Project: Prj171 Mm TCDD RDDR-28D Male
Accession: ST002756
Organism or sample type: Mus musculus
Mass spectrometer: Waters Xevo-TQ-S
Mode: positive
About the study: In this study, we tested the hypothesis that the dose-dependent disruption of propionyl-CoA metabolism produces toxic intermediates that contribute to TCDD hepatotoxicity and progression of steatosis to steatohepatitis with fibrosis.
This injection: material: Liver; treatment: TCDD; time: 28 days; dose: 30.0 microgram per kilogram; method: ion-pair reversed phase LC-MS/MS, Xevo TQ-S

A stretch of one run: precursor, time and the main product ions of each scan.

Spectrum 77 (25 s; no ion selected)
mass_to_charge = [150.1000,156.1000,194.0000]
abundance = [677,124,1000]

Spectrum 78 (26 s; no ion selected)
mass_to_charge = [150.1000,156.1000,194.0000]
abundance = [713,250,1000]

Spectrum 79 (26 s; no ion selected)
mass_to_charge = [150.1000,156.1000,194.0000,208.0000]
abundance = [769,82,1000,28]

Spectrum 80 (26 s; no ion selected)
mass_to_charge = [150.1000,156.1000,194.0000,208.0000]
abundance = [578,72,1000,24]

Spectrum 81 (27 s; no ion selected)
mass_to_charge = [150.1000,156.1000,194.0000,208.0000]
abundance = [540,75,1000,28]

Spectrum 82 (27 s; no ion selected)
mass_to_charge = [150.1000,156.1000,194.0000]
abundance = [487,77,1000]

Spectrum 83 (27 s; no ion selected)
mass_to_charge = [150.1000,156.1000,194.0000]
abundance = [650,70,1000]

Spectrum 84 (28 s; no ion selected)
mass_to_charge = [150.1000,156.1000,194.0000]
abundance = [695,78,1000]

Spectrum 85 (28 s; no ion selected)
mass_to_charge = [150.1000,156.1000,194.0000,208.0000]
abundance = [659,101,1000,28]

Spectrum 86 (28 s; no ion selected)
mass_to_charge = [150.1000,156.1000,194.0000]
abundance = [710,89,1000]

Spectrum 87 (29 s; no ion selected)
mass_to_charge = [150.1000,156.1000,194.0000]
abundance = [710,75,1000]

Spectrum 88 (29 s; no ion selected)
mass_to_charge = [150.1000,156.1000,194.0000]
abundance = [737,97,1000]
